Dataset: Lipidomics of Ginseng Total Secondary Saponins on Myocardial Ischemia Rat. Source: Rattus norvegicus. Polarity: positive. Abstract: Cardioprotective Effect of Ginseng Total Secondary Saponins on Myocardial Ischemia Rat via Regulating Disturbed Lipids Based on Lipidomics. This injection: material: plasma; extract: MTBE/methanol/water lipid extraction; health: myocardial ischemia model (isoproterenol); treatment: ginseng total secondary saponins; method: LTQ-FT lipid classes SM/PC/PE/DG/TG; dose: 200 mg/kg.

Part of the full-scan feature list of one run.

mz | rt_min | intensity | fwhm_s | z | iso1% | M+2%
731.489 | 18.56 | 7.0e3 | 4 | - | - | -
918.886 | 18.57 | 1.3e4 | 9 | - | - | -
892.869 | 18.57 | 1.3e4 | 9 | - | - | -
806.569 | 18.57 | 1.1e4 | 10 | - | - | -
762.528 | 18.59 | 1.7e4 | 15 | - | - | -
759.572 | 18.59 | 1.3e4 | 25 | - | - | -
782.569 | 18.68 | 1.4e4 | 29 | - | - | -
459.322 | 18.69 | 7.8e3 | 7 | - | - | -
920.771 | 18.74 | 1.5e4 | 10 | - | - | -
815.491 | 18.77 | 1.5e4 | 9 | - | - | -
759.572 | 18.79 | 1.7e4 | 15 | - | - | -
806.569 | 18.80 | 1.3e4 | 12 | - | - | -
471.270 | 18.83 | 1.5e4 | 6 | - | - | -
922.788 | 18.85 | 1.2e4 | 26 | - | - | -
1040.958 | 18.89 | 1.7e4 | 11 | - | - | -
804.546 | 18.98 | 1.2e4 | 16 | - | - | -
566.382 | 19.00 | 1.4e4 | 9 | - | - | -
442.389 | 19.03 | 1.3e4 | 10 | - | - | -
441.188 | 19.06 | 1.1e4 | 7 | - | - | -
875.790 | 19.09 | 1.7e4 | 31 | - | - | -
680.480 | 19.14 | 9.5e3 | 32 | - | - | -
811.604 | 19.22 | 1.3e4 | 39 | - | - | -
441.189 | 19.22 | 8.7e3 | 6 | - | - | -
588.410 | 19.23 | 1.3e4 | 9 | - | - | -
815.491 | 19.25 | 1.4e4 | 25 | - | - | -
920.771 | 19.29 | 1.6e4 | 13 | - | - | -
759.573 | 19.34 | 1.4e4 | 22 | - | - | -
413.266 | 19.35 | 1.2e4 | 16 | - | - | -
876.802 | 19.37 | 9.8e3 | 6 | - | - | -
922.787 | 19.38 | 9.8e3 | 11 | - | - | -
798.585 | 19.38 | 9.2e3 | 9 | - | - | -
834.601 | 19.38 | 7.6e3 | 6 | - | - | -
426.218 | 19.40 | 8.4e3 | 5 | - | - | -
442.389 | 19.42 | 1.7e4 | 16 | - | - | -
762.528 | 19.43 | 1.5e4 | 33 | - | - | -
782.568 | 19.43 | 1.3e4 | 41 | - | - | -
588.409 | 19.46 | 1.7e4 | 6 | - | - | -
413.266 | 19.51 | 1.5e4 | 18 | - | - | -
566.382 | 19.51 | 1.4e4 | 9 | - | - | -
787.604 | 19.54 | 1.3e4 | 33 | - | - | -
798.587 | 19.55 | 9.5e3 | 9 | - | - | -
740.520 | 19.55 | 9.0e3 | 14 | - | - | -
873.775 | 19.57 | 9.2e3 | 6 | - | - | -
920.771 | 19.58 | 1.3e4 | 9 | - | - | -
680.481 | 19.62 | 1.1e4 | 16 | - | - | -
874.786 | 19.72 | 1.7e4 | 18 | - | - | -
441.189 | 19.77 | 1.3e4 | 24 | - | - | -
471.270 | 19.81 | 1.7e4 | 17 | - | - | -
873.773 | 19.81 | 1.2e4 | 17 | - | - | -
920.771 | 19.88 | 8.7e3 | 7 | - | - | -
811.629 | 19.92 | 8.3e3 | 5 | - | - | -
965.931 | 19.95 | 1.5e4 | 7 | - | - | -
811.606 | 19.95 | 1.0e4 | 5 | - | - | -
759.573 | 19.98 | 1.6e4 | 37 | - | - | -
442.389 | 19.98 | 1.0e4 | 7 | - | - | -
787.603 | 20.03 | 1.6e4 | 15 | - | - | -
875.790 | 20.09 | 9.2e3 | 4 | - | - | -
429.240 | 20.12 | 8.3e3 | 15 | - | - | -
762.528 | 20.15 | 1.6e4 | 19 | - | - | -
680.478 | 20.15 | 8.2e3 | 14 | - | - | -
873.774 | 20.20 | 8.7e3 | 6 | - | - | -
421.263 | 20.23 | 5.7e3 | 6 | - | - | -
1004.960 | 20.25 | 1.4e4 | 6 | - | - | -
806.568 | 20.26 | 1.5e4 | 8 | - | - | -
1005.965 | 20.31 | 1.0e4 | 7 | - | - | -
813.685 | 20.32 | 9.4e3 | 10 | - | - | -
787.603 | 20.35 | 1.3e4 | 19 | - | - | -
782.569 | 20.37 | 1.4e4 | 24 | - | - | -
441.189 | 20.41 | 1.6e4 | 24 | - | - | -
471.270 | 20.48 | 1.5e4 | 18 | - | - | -
809.580 | 20.52 | 4.8e3 | 8 | - | - | -
426.218 | 20.58 | 9.5e3 | 13 | - | - | -
798.587 | 20.60 | 8.2e3 | 9 | - | - | -
811.629 | 20.69 | 1.1e4 | 58 | - | - | -
459.322 | 20.69 | 1.1e4 | 6 | - | - | -
804.547 | 20.71 | 1.3e4 | 9 | - | - | -
1018.974 | 20.74 | 1.8e4 | 14 | 1 | 55 | -
680.479 | 20.80 | 8.0e3 | 48 | - | - | -
920.770 | 20.82 | 1.4e4 | 31 | - | - | -
720.544 | 20.92 | 1.1e4 | 7 | - | - | -
442.389 | 20.98 | 1.4e4 | 38 | - | - | -
698.545 | 21.05 | 1.1e4 | 19 | - | - | -
740.519 | 21.05 | 1.0e4 | 18 | - | - | -
876.804 | 21.08 | 7.6e3 | 8 | - | - | -
441.188 | 21.14 | 1.2e4 | 9 | - | - | -
429.240 | 21.29 | 7.7e3 | 7 | - | - | -
680.480 | 21.31 | 9.3e3 | 5 | - | - | -
782.569 | 21.34 | 1.3e4 | 43 | - | - | -
798.588 | 21.36 | 6.8e3 | 6 | - | - | -
762.528 | 21.40 | 1.3e4 | 14 | - | - | -
759.573 | 21.48 | 1.6e4 | 9 | - | - | -
426.218 | 21.49 | 8.3e3 | 7 | - | - | -
873.773 | 21.51 | 9.9e3 | 20 | - | - | -
441.189 | 21.52 | 1.4e4 | 28 | - | - | -
920.771 | 21.56 | 1.4e4 | 8 | - | - | -
429.241 | 21.56 | 1.2e4 | 6 | - | - | -
875.790 | 21.56 | 9.1e3 | 6 | - | - | -
471.270 | 21.63 | 1.7e4 | 12 | - | - | -
602.395 | 21.63 | 5.9e3 | 10 | - | - | -
834.600 | 21.71 | 9.6e3 | 5 | - | - | -
413.266 | 21.72 | 1.3e4 | 14 | - | - | -
875.790 | 21.74 | 7.8e3 | 6 | - | - | -
454.293 | 21.76 | 6.8e3 | 11 | - | - | -
787.604 | 21.77 | 1.4e4 | 26 | - | - | -
429.240 | 21.77 | 9.2e3 | 8 | - | - | -
566.381 | 21.79 | 1.3e4 | 18 | - | - | -
442.389 | 21.80 | 1.4e4 | 16 | - | - | -
811.604 | 21.80 | 1.3e4 | 23 | - | - | -
426.218 | 21.89 | 9.3e3 | 5 | - | - | -
413.266 | 22.05 | 1.3e4 | 10 | - | - | -
698.544 | 22.06 | 1.0e4 | 13 | - | - | -
920.772 | 22.11 | 8.9e3 | 7 | - | - | -
834.600 | 22.13 | 7.6e3 | 7 | - | - | -
811.604 | 22.17 | 1.2e4 | 8 | - | - | -
787.604 | 22.20 | 1.0e4 | 11 | - | - | -
429.241 | 22.25 | 9.6e3 | 9 | - | - | -
441.188 | 22.26 | 1.4e4 | 31 | - | - | -
782.569 | 22.28 | 1.0e4 | 25 | - | - | -
872.770 | 22.33 | 1.2e4 | 44 | - | - | -
875.789 | 22.33 | 1.1e4 | 8 | - | - | -
804.546 | 22.37 | 1.4e4 | 19 | - | - | -
806.569 | 22.42 | 1.2e4 | 14 | - | - | -
566.382 | 22.43 | 8.8e3 | 9 | - | - | -
782.569 | 22.47 | 1.3e4 | 4 | - | - | -
588.410 | 22.48 | 9.3e3 | 10 | - | - | -
811.628 | 22.51 | 1.1e4 | 43 | - | - | -
602.395 | 22.57 | 9.8e3 | 13 | - | - | -
429.240 | 22.62 | 8.5e3 | 21 | - | - | -
804.546 | 22.64 | 1.3e4 | 10 | - | - | -
566.382 | 22.65 | 1.0e4 | 11 | - | - | -
454.293 | 22.67 | 8.1e3 | 7 | - | - | -
811.604 | 22.70 | 1.4e4 | 22 | - | - | -
413.266 | 22.77 | 1.6e4 | 6 | - | - | -
471.270 | 22.79 | 1.4e4 | 8 | - | - | -
782.569 | 23.04 | 1.2e4 | 24 | - | - | -
804.546 | 23.10 | 9.8e3 | 17 | - | - | -
897.772 | 23.13 | 6.0e3 | 6 | - | - | -
680.480 | 23.17 | 8.1e3 | 16 | - | - | -
811.604 | 23.21 | 1.2e4 | 28 | - | - | -
787.604 | 23.21 | 9.1e3 | 11 | - | - | -
875.790 | 23.22 | 1.0e4 | 12 | - | - | -
566.382 | 23.24 | 1.0e4 | 29 | - | - | -
698.544 | 23.25 | 8.8e3 | 7 | - | - | -
429.240 | 23.27 | 9.8e3 | 13 | - | - | -
827.441 | 23.27 | 8.9e3 | 10 | - | - | -
811.629 | 23.39 | 9.7e3 | 34 | - | - | -
874.787 | 23.41 | 1.6e4 | 18 | - | - | -
638.572 | 23.41 | 1.0e4 | 10 | - | - | -
759.572 | 23.45 | 1.7e4 | 18 | - | - | -
698.544 | 23.55 | 7.3e3 | 11 | - | - | -
740.520 | 23.56 | 8.2e3 | 12 | - | - | -
804.546 | 23.59 | 1.0e4 | 9 | - | - | -
588.409 | 23.64 | 1.4e4 | 36 | - | - | -
811.604 | 23.68 | 1.0e4 | 24 | - | - | -
827.438 | 23.82 | 1.0e4 | 6 | - | - | -
811.628 | 23.84 | 1.2e4 | 13 | - | - | -
